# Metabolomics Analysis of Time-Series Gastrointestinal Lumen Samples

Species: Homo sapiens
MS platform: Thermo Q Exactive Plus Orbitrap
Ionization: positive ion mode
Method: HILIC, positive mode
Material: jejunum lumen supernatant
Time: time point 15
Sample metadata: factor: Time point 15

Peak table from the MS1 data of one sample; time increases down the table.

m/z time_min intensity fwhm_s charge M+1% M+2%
360.1510 8.52 6.7e5 6 - - -
206.1029 8.52 5.0e5 8 - - -
302.1243 8.52 4.0e5 5 - - -
305.0852 8.53 9.5e5 3 1 15 -
144.9826 8.53 6.8e5 69 - - -
388.1824 8.53 6.3e5 7 1 19 -
367.1622 8.53 5.4e5 3 1 24 -
389.1443 8.53 2.9e5 3 - - -
374.2042 8.53 2.7e5 4 - - -
214.0352 8.54 4.9e5 6 - - -
328.1610 8.54 4.8e5 3 - - -
224.1135 8.55 2.4e6 8 1 8 -
311.1334 8.55 1.6e6 3 1 11 -
289.1515 8.55 1.1e6 3 1 10 -
304.1987 8.55 2.4e5 2 - - -
482.2735 8.55 2.3e5 4 - - -
268.1275 8.55 1.4e6 3 1 10 -
145.1703 8.55 8.0e5 56 - - -
611.1812 8.55 5.4e5 4 1 33 -
855.5317 8.55 2.6e5 2 1 50 -
428.2697 8.56 3.5e5 2 2 36 -
362.0870 8.56 3.0e5 3 - - -
102.1280 8.57 1.9e6 3 - - -
116.1073 8.57 1.2e6 3 - - -
255.0958 8.57 4.3e5 3 - - -
77.0388 8.58 1.7e6 5 - - -
567.2767 8.58 4.5e5 4 1 29 -
545.2944 8.58 4.4e5 4 1 29 -
333.1778 8.58 3.1e5 3 - - -
734.3921 8.58 3.0e5 4 1 40 -
245.1140 8.59 8.8e5 3 1 14 -
74.0944 8.59 2.5e5 6 - - -
191.1032 8.60 1.9e6 3 1 9 -
214.1470 8.60 6.1e5 7 - - -
213.0853 8.60 5.3e5 3 - - -
391.2376 8.60 4.2e5 4 1 23 -
310.1405 8.60 4.0e5 3 - - -
558.3625 8.60 3.3e5 3 1 30 -
367.7000 8.60 3.2e5 4 2 40 -
74.0943 8.60 2.7e5 7 - - -
74.1082 8.60 2.4e5 3 - - -
115.1233 8.61 1.0e6 5 - - -
306.1668 8.62 7.0e5 3 1 12 -
90.0916 8.62 4.5e5 36 - - -
287.2449 8.62 5.9e5 3 1 13 -
337.1115 8.62 4.7e5 3 - - -
328.1490 8.62 2.9e5 3 - - -
118.0654 8.63 2.6e6 11 - - -
74.0848 8.63 2.5e5 13 - - -
457.2207 8.66 5.8e5 4 1 20 -
184.1087 8.66 2.5e5 4 - - -
302.0879 8.66 6.6e5 2 - - -
188.0357 8.67 1.1e6 4 1 4 -
264.1197 8.67 7.1e5 3 1 5 -
287.1180 8.67 7.0e5 5 1 13 -
375.1884 8.67 6.0e5 3 1 14 -
174.1039 8.67 4.0e5 3 - - -
173.0925 8.67 3.6e5 6 - - -
397.1704 8.67 2.7e5 3 - - -
135.0811 8.68 3.8e5 1 - - -
84.0446 8.69 1.4e6 1 - - -
267.1094 8.69 5.9e5 4 - - -
232.1298 8.70 6.0e5 3 - - -
154.1343 8.70 4.3e5 3 - - -
156.1498 8.70 4.1e5 4 - - -
191.0408 8.70 3.1e5 6 - - -
266.1242 8.70 1.7e6 9 1 12 -
280.0928 8.70 1.6e6 3 1 8 -
218.1255 8.70 3.0e5 2 - - -
151.1019 8.71 2.1e6 4 - - -
134.0753 8.71 1.6e6 2 - - -
88.0697 8.71 1.0e6 2 - - -
225.0853 8.71 4.7e5 7 - - -
151.0481 8.71 3.8e5 4 - - -
226.1193 8.71 3.8e5 9 - - -
173.0840 8.71 3.7e5 3 - - -
101.0712 8.71 3.4e5 3 - - -
87.0634 8.71 3.2e5 4 - - -
320.1597 8.71 3.1e5 3 - - -
266.1122 8.71 2.7e5 9 - - -
119.0688 8.71 2.6e5 63 - - -
156.0798 8.71 2.5e5 2 - - -
89.0759 8.72 1.1e6 2 - - -
567.2764 8.72 9.9e5 4 1 36 -
545.2943 8.72 6.2e5 4 1 24 -
263.1068 8.72 5.1e5 8 - - -
106.1026 8.72 2.8e5 3 - - -
591.3511 8.72 2.4e5 4 1 39 -
203.1031 8.73 2.1e6 4 1 9 -
118.0867 8.73 2.0e6 3 - - -
122.0967 8.73 8.8e5 48 - - -
116.1073 8.74 1.2e6 4 - - -
303.1461 8.74 4.7e5 5 - - -
196.0722 8.74 2.7e5 5 - - -
214.0324 8.74 6.1e5 14 - - -
356.1195 8.74 3.0e5 2 - - -
102.1280 8.75 1.9e6 2 - - -
381.1755 8.75 1.1e6 4 1 16 -
359.1933 8.75 7.7e5 3 1 20 -
83.0606 8.75 7.3e5 22 - - -
331.2348 8.75 3.6e5 3 - - -
711.3087 8.75 2.5e5 6 1 45 -
550.2607 8.75 2.4e5 3 - - -
72.0810 8.76 1.6e6 29 - - -
77.0387 8.76 1.6e6 6 - - -
296.1249 8.76 6.3e5 3 - - -
318.1070 8.76 3.0e5 3 - - -
446.2259 8.76 2.4e5 3 - - -
88.0759 8.77 2.5e6 8 - - -
337.1114 8.77 6.2e5 3 1 12 -
468.2077 8.77 4.4e5 4 1 23 -
342.1571 8.77 2.7e5 4 - - -
439.1835 8.77 2.6e5 3 - - -
252.0962 8.78 8.7e5 5 1 10 -
227.1032 8.78 6.5e5 9 - - -
245.1140 8.78 5.5e5 5 1 14 -
264.1198 8.78 5.2e5 3 - - -
440.2127 8.78 3.0e5 3 - - -
106.0502 8.78 2.2e6 2 1 2 -
230.1143 8.78 1.1e6 5 - - -
457.2194 8.78 4.6e5 3 1 23 -
261.0589 8.79 1.5e6 2 1 8 -
60.0447 8.79 7.1e5 38 - - -
63.0635 8.79 6.6e5 3 - - -
100.1123 8.79 5.7e5 28 - - -
374.1834 8.79 3.1e5 3 - - -
377.0852 8.79 2.6e5 11 1 16 -
367.1222 8.80 1.5e6 3 1 12 -
116.1073 8.80 1.1e6 3 - - -
347.0958 8.80 3.1e5 5 - - -
213.0853 8.80 3.0e5 2 - - -
153.0330 8.80 2.9e5 4 - - -
322.1883 8.81 1.3e6 3 1 19 -
191.1032 8.81 1.3e6 3 1 4 -
88.1123 8.81 6.2e5 26 - - -
306.1668 8.81 3.8e5 3 - - -
240.0964 8.81 2.7e5 2 - - -
297.1091 8.81 2.4e5 3 - - -
288.2039 8.81 2.0e6 4 1 13 -
333.1778 8.82 4.8e5 5 - - -
305.1351 8.82 2.5e5 5 - - -
102.1280 8.83 1.8e6 4 - - -
75.1000 8.83 1.4e6 4 - - -
359.2412 8.83 5.1e5 5 1 19 -
290.1355 8.83 3.3e5 6 - - -
355.1600 8.83 3.1e5 7 - - -
292.1513 8.83 2.5e5 3 - - -
269.1617 8.84 1.9e6 4 1 13 -
259.0732 8.84 3.2e5 5 - - -
411.1861 8.84 3.0e5 3 - - -
389.2042 8.84 2.7e5 4 - - -
237.0910 8.85 1.3e6 5 1 9 -
602.3352 8.85 3.2e5 4 1 21 -
361.0752 8.85 6.8e5 3 - - -
356.1196 8.85 6.0e5 3 - - -
214.0365 8.85 3.9e5 9 - - -
462.2208 8.85 3.6e5 3 1 11 -
577.2477 8.85 2.8e5 3 1 32 -
102.1280 8.86 1.8e6 3 - - -
155.0431 8.86 1.6e6 4 1 5 -
136.0800 8.86 1.6e6 4 1 7 -
340.1988 8.86 9.0e5 3 1 15 -
297.1177 8.86 7.9e5 3 1 15 -
158.0620 8.86 7.5e5 3 - - -
331.2349 8.86 7.3e5 3 1 18 -
214.1486 8.86 5.8e5 8 1 8 -
275.1358 8.86 4.0e5 3 - - -
484.2026 8.86 2.4e5 3 - - -
87.0634 8.87 8.6e5 1 - - -
304.1512 8.87 5.6e5 6 1 7 -
84.0446 8.87 5.2e5 2 - - -
117.1389 8.87 4.7e5 47 - - -
162.0765 8.87 2.5e5 10 - - -
133.0690 8.88 2.1e6 3 1 7 7
294.1822 8.88 1.4e6 4 1 15 -
135.0816 8.88 1.3e6 2 - - -
152.0830 8.88 6.9e5 3 - - -
150.0735 8.88 6.4e5 3 - - -
88.0698 8.88 5.1e5 2 - - -
493.1968 8.88 3.4e5 3 - - -
107.0866 8.88 2.7e5 3 - - -
200.1036 8.89 1.5e6 3 1 9 -
649.1970 8.89 1.1e6 3 1 32 -
436.7466 8.89 9.8e5 4 2 40 -
105.0741 8.89 5.7e5 3 - - -
86.0572 8.89 5.5e5 3 - - -
89.0760 8.89 3.3e5 3 - - -
757.3147 8.89 3.2e5 3 1 40 -
240.0962 8.89 1.0e6 3 1 9 -
594.2875 8.89 5.2e5 3 1 28 -
333.1928 8.89 3.9e5 3 - - -
543.2397 8.89 2.6e5 3 - - -
173.0618 8.89 2.6e5 3 - - -
118.0865 8.90 2.2e6 11 - - -
398.2045 8.90 7.7e5 5 1 17 -
506.2987 8.90 7.2e5 4 1 30 -
347.1937 8.90 3.8e5 3 - - -
382.1706 8.90 3.7e5 3 - - -
456.2941 8.90 3.1e5 3 - - -
201.0875 8.91 1.7e6 5 1 10 -
